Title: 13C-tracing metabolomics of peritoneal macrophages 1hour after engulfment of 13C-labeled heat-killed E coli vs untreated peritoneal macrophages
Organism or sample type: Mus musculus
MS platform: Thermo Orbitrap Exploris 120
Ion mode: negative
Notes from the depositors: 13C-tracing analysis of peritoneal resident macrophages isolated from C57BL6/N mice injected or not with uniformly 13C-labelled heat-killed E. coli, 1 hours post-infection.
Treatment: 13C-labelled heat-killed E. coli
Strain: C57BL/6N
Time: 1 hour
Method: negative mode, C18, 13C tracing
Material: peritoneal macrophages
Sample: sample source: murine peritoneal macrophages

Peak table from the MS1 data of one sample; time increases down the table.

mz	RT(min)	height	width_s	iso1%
349.275	2.78	2.3e5	2	-
727.548	2.78	2.1e5	14	-
174.049	2.78	1.4e5	17	-
315.145	2.78	1.3e5	11	-
794.545	2.78	1.3e5	4	-
67.726	2.78	1.2e5	1	-
283.119	2.78	1.0e5	2	-
126.965	2.79	1.1e6	5	-
825.565	2.79	7.6e5	3	51
716.524	2.79	7.5e5	26	-
613.560	2.79	4.4e5	24	-
777.563	2.79	2.4e5	2	-
445.336	2.79	2.0e5	18	-
791.543	2.79	1.9e5	1	-
443.260	2.79	1.5e5	3	-
729.563	2.79	1.5e5	13	-
611.329	2.79	1.5e5	9	-
79.957	2.79	1.3e5	3	-
351.203	2.79	1.1e5	4	-
187.134	2.79	9.6e4	3	-
871.691	2.79	2.4e5	16	-
659.544	2.79	2.1e5	1	-
832.514	2.79	1.5e5	4	-
747.566	2.79	1.4e5	6	-
365.250	2.79	1.4e5	5	-
145.087	2.79	1.4e5	5	-
185.155	2.79	1.0e5	2	-
223.028	2.80	1.9e5	2	-
505.375	2.80	1.3e5	9	-
239.060	2.80	3.3e5	2	-
761.516	2.80	2.6e5	15	-
489.362	2.80	1.6e5	5	-
313.079	2.80	1.2e5	2	-
459.351	2.81	4.5e5	24	32
473.367	2.81	1.8e5	13	-
558.402	2.81	1.3e5	6	-
78.919	2.81	8.2e5	40	-
612.386	2.81	1.7e5	6	-
824.580	2.81	1.5e5	5	-
285.098	2.81	1.2e5	4	-
817.580	2.81	1.2e5	9	-
447.351	2.81	1.2e5	3	-
389.286	2.82	2.6e5	5	-
753.639	2.82	1.7e5	3	-
160.070	2.82	1.0e5	2	-
115.076	2.82	1.0e5	3	-
779.573	2.82	9.3e4	2	-
391.262	2.82	8.3e5	2	15
614.563	2.82	2.1e5	8	-
864.559	2.82	1.8e5	2	-
528.273	2.82	1.6e5	8	-
229.145	2.82	1.5e5	17	-
222.125	2.82	1.3e5	15	-
481.302	2.82	1.1e5	5	-
129.056	2.82	9.3e5	37	-
155.071	2.82	1.9e5	33	-
269.212	2.82	1.8e5	4	-
377.299	2.82	1.6e5	5	-
481.331	2.82	1.6e5	13	-
325.167	2.82	1.3e5	4	-
183.066	2.82	1.2e5	3	-
194.049	2.82	1.1e5	5	-
305.216	2.82	1.0e5	3	-
125.061	2.82	1.0e5	2	-
148.953	2.83	2.0e5	13	-
687.579	2.83	1.6e5	3	-
339.291	2.83	1.5e5	6	-
648.469	2.83	1.2e5	5	-
95.728	2.83	1.0e5	2	-
750.545	2.83	9.8e5	31	-
764.545	2.83	4.8e5	21	47
728.560	2.83	3.4e5	10	-
791.564	2.83	2.6e5	8	-
868.607	2.83	2.0e5	9	-
397.333	2.83	1.6e5	4	-
405.286	2.83	1.2e5	2	-
641.572	2.83	1.1e5	3	-
501.362	2.83	9.9e4	4	-
838.559	2.84	2.2e5	6	-
787.551	2.84	2.0e5	3	-
126.905	2.84	1.6e5	18	-
328.184	2.84	1.5e5	13	-
718.530	2.84	1.1e5	4	-
339.182	2.84	1.1e5	3	-
820.600	2.84	1.1e5	2	-
765.508	2.84	6.7e5	8	-
783.519	2.84	3.8e5	7	-
792.554	2.84	2.9e5	18	-
389.345	2.84	1.2e5	2	-
152.002	2.84	1.1e5	4	-
365.280	2.84	1.1e5	5	-
79.957	2.84	1.0e5	5	-
140.986	2.84	1.0e5	2	-
337.234	2.84	9.9e4	5	-
289.129	2.84	9.4e4	3	-
791.523	2.85	2.3e5	9	-
486.273	2.85	1.7e5	22	-
732.485	2.85	1.1e5	2	-
189.040	2.85	1.1e5	2	-
723.497	2.85	1.1e5	4	-
